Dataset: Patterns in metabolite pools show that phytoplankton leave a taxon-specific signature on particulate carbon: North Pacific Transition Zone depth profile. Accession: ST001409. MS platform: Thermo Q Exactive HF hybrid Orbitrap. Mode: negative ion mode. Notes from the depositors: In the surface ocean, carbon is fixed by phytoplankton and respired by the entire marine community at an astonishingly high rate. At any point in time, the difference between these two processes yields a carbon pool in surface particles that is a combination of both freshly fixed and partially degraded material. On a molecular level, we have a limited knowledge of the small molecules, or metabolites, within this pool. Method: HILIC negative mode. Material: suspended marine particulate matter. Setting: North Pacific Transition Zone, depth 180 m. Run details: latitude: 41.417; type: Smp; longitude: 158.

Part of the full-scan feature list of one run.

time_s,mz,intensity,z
134,167.071,1.2e5,-
134,99.044,1.1e5,-
134,117.928,9.2e4,-
135,163.076,3.5e5,-
135,74.990,2.4e5,-
135,61.998,2.3e5,-
135,92.021,2.2e5,-
135,428.837,2.1e5,-
135,176.843,8.8e4,-
136,199.097,3.7e5,-
136,93.000,3.0e5,-
136,167.054,1.3e5,-
137,157.086,2.6e5,-
137,241.997,2.4e5,-
137,171.066,2.1e5,-
137,238.109,1.6e5,-
138,173.118,4.0e5,-
138,143.071,2.6e5,-
138,169.086,1.8e5,-
139,227.582,2.5e5,-
139,60.975,2.3e5,-
139,157.050,1.8e5,-
139,226.109,1.6e5,-
139,78.918,1.6e5,-
139,187.061,1.0e5,-
140,101.060,4.1e5,-
140,61.027,3.4e5,-
141,101.035,2.6e5,-
141,143.034,1.9e5,-
141,61.004,1.8e5,-
141,213.073,1.5e5,-
141,79.956,1.2e5,-
143,256.086,2.5e5,-
143,139.006,1.8e5,-
144,169.098,2.9e5,-
145,61.017,3.9e5,-
145,82.029,1.7e5,-
147,60.978,1.9e5,-
147,227.202,1.4e5,-
147,209.046,1.2e5,-
148,60.957,3.3e5,-
149,91.029,4.5e5,-
149,120.056,2.9e5,-
149,124.051,2.4e5,-
150,89.023,1.7e5,-
150,377.984,1.2e5,-
151,137.940,1.5e5,-
151,355.099,1.3e5,-
152,154.087,1.0e5,-
152,171.066,1.1e5,-
154,61.009,2.4e5,-
154,88.003,1.4e5,-
154,199.170,1.3e5,-
156,60.979,1.9e5,-
156,60.975,1.6e5,-
157,72.992,1.7e5,-
158,60.974,1.5e5,-
158,188.939,1.0e5,-
159,138.019,8.5e4,-
160,95.979,1.6e5,-
160,562.876,1.3e5,-
160,348.870,1.2e5,-
161,61.017,3.7e5,-
161,71.013,1.3e5,-
163,61.027,4.4e5,-
163,145.051,3.3e5,-
163,227.575,2.4e5,-
163,125.035,2.0e5,-
163,560.877,1.7e5,-
163,159.066,1.3e5,-
164,132.056,4.6e5,-
164,120.056,2.6e5,-
164,82.029,2.1e5,-
164,105.045,2.1e5,-
164,171.067,1.9e5,-
164,92.024,1.8e5,-
164,157.050,1.7e5,-
164,151.039,1.2e5,-
165,127.896,9.7e4,-
166,82.040,2.8e5,-
166,61.027,2.6e5,-
166,81.045,1.9e5,-
166,110.035,1.7e5,-
166,95.024,1.6e5,-
170,227.580,1.8e5,-
171,227.202,1.6e5,-
172,101.023,1.7e5,-
172,167.054,1.2e5,-
172,122.967,9.4e4,-
172,272.019,1.7e5,-
173,107.035,4.7e5,-
173,109.040,4.2e5,-
173,138.019,1.3e5,-
174,123.056,2.4e5,-
174,82.029,2.2e5,-
174,98.024,1.7e5,-
174,249.971,1.4e5,-
174,214.080,1.3e5,-
174,95.979,1.2e5,-
175,61.018,3.4e5,-
175,60.979,1.8e5,-
175,112.985,1.2e5,-
176,105.935,2.1e5,-
178,60.957,3.1e5,-
178,355.099,1.1e5,-
179,158.008,9.7e4,-
180,293.176,1.2e5,-
181,199.170,1.6e5,-
182,138.019,1.7e5,-
183,158.911,2.0e5,-
183,348.870,1.9e5,-
183,61.005,2.2e5,-
184,121.029,4.1e5,-
184,160.911,1.6e5,-
184,194.868,1.2e5,-
184,151.039,1.2e5,-
186,81.045,1.5e5,-
187,60.974,1.8e5,-
188,61.037,1.5e5,-
188,128.034,8.5e4,-
189,60.974,2.1e5,-
189,138.019,1.3e5,-
191,61.027,3.7e5,-
191,61.018,3.0e5,-
191,91.039,1.3e5,-
191,137.940,1.2e5,-
192,209.045,1.3e5,-
192,140.010,8.9e4,-
194,199.170,1.3e5,-
195,100.039,1.6e5,-
195,157.050,1.3e5,-
195,88.003,1.0e5,-
196,196.867,1.7e5,-
196,117.018,1.1e5,-
199,437.803,1.5e5,-
199,294.800,1.4e5,-
200,426.839,4.2e5,-
200,61.010,2.0e5,-
200,238.128,8.7e4,-
201,194.868,1.8e5,-
201,130.930,1.7e5,-
201,82.960,1.2e5,-
202,428.838,4.6e5,-
202,346.873,2.2e5,-
202,167.054,1.1e5,-
203,125.899,3.0e5,-
203,303.766,1.9e5,-
203,292.802,1.4e5,-
203,127.897,1.4e5,-
203,96.008,1.2e5,-
204,216.830,2.1e5,-
204,112.984,1.8e5,-
204,207.865,1.5e5,-
204,61.027,3.5e5,-
204,80.916,1.6e5,-
204,355.099,1.5e5,-
204,176.843,7.3e4,-
205,227.573,2.4e5,-
205,107.933,1.6e5,-
205,72.992,1.5e5,-
205,213.073,1.4e5,-
206,60.977,2.0e5,-
206,226.054,1.6e5,-
207,132.056,2.8e5,-
207,82.029,1.8e5,-
207,78.918,1.8e5,-
208,81.045,1.3e5,-
209,284.268,1.6e5,-
209,158.008,1.4e5,-
210,154.087,1.7e5,-
210,171.066,1.2e5,-
212,196.910,3.0e5,-
213,157.015,2.0e5,-
214,98.024,1.5e5,-
215,215.074,1.5e5,-
215,272.019,1.2e5,-
216,227.575,2.1e5,-
216,81.045,1.2e5,-
217,60.948,4.6e5,-
217,61.036,3.7e5,-
217,143.071,1.2e5,-
219,61.009,1.8e5,-
219,336.328,8.7e4,-
220,88.003,1.4e5,-
220,137.940,9.7e4,-
221,312.012,1.6e5,-
221,144.975,1.1e5,-
221,173.045,9.5e4,-
222,129.055,1.8e5,-
222,92.024,1.8e5,-
222,60.974,1.8e5,-
222,61.037,1.5e5,-
223,60.978,2.1e5,-
223,60.974,1.8e5,-
225,61.009,2.1e5,-
225,102.055,1.5e5,-
225,226.054,1.2e5,-
226,61.011,2.1e5,-
226,123.055,1.9e5,-
226,111.019,1.2e5,-
